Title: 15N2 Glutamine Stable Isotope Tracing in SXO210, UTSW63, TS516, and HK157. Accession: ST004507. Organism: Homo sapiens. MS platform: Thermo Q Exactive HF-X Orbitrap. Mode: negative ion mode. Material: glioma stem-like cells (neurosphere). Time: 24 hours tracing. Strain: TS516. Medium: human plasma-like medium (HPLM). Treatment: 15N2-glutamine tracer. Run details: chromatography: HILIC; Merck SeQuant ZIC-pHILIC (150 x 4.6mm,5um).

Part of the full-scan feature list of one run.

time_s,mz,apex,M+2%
332,265.023,6.8e4,-
332,286.067,6.4e4,-
332,160.061,4.7e4,-
332,224.027,4.3e4,-
332,390.894,3.9e4,-
332,450.016,3.9e4,-
333,286.973,1.2e5,-
333,450.922,4.6e4,-
334,229.041,8.5e4,-
335,101.024,2.1e5,-
335,181.015,1.1e5,-
335,168.949,6.9e4,-
335,124.974,5.7e4,-
335,376.906,4.8e4,-
335,174.056,4.4e4,-
335,119.011,4.1e4,-
335,119.059,4.1e4,-
338,267.073,5.6e5,-
338,454.111,9.8e4,-
338,215.032,8.5e4,-
338,349.076,6.9e4,-
338,235.072,6.8e4,-
338,370.074,5.6e4,-
338,229.113,5.4e4,-
338,276.943,4.3e4,-
339,215.065,2.0e5,-
339,140.986,1.7e5,-
339,170.080,8.3e4,-
339,352.104,4.0e4,-
340,212.090,5.5e5,-
340,228.064,1.5e5,-
340,348.092,1.2e5,-
340,176.092,8.8e4,-
340,125.002,7.9e4,-
340,228.983,7.3e4,-
340,188.046,5.8e4,-
340,283.164,5.7e4,-
340,386.048,4.9e4,-
340,231.039,4.0e4,-
340,101.042,4.0e4,-
341,72.993,7.9e5,-
341,109.004,7.4e5,-
341,288.071,9.8e4,-
341,119.031,5.7e4,-
341,252.083,4.8e4,-
341,384.834,4.3e4,-
341,334.028,3.9e4,-
342,109.004,7.8e5,-
342,300.106,1.8e5,-
342,130.089,1.5e5,-
342,240.085,7.5e4,-
342,278.986,6.9e4,-
343,115.003,1.1e5,-
343,322.088,6.7e4,-
343,146.082,6.2e4,-
343,130.114,6.0e4,-
343,167.997,5.0e4,-
345,384.951,9.5e4,-
345,243.081,7.4e4,-
345,87.047,4.4e4,-
346,246.981,2.6e5,-
346,278.929,1.7e5,-
346,482.927,6.0e4,-
346,368.976,4.9e4,-
346,303.081,4.0e4,-
347,172.958,7.3e5,-
347,262.955,3.9e5,-
347,344.958,1.9e5,-
347,360.932,1.5e5,-
347,328.984,1.3e5,-
347,400.924,9.5e4,-
347,169.030,8.1e4,-
347,442.935,7.8e4,-
347,426.961,7.3e4,-
347,203.023,6.7e4,-
347,334.895,6.2e4,-
348,130.051,2.7e5,-
348,166.018,1.4e5,-
348,88.040,1.2e5,-
348,215.028,4.4e4,-
348,157.028,4.1e4,-
348,466.953,4.1e4,-
349,101.981,1.4e5,-
349,126.905,8.2e4,-
350,140.986,1.7e5,-
350,387.867,4.0e4,-
353,159.965,1.0e5,-
353,157.970,9.9e4,-
353,350.907,8.8e4,-
353,366.881,8.5e4,-
353,331.958,7.9e4,-
353,164.938,7.0e4,-
354,209.949,5.0e5,-
354,231.943,1.7e5,-
354,251.032,9.4e4,-
354,147.963,9.4e4,-
354,417.872,9.1e4,-
354,186.958,8.6e4,-
354,225.926,8.3e4,-
354,219.977,7.9e4,-
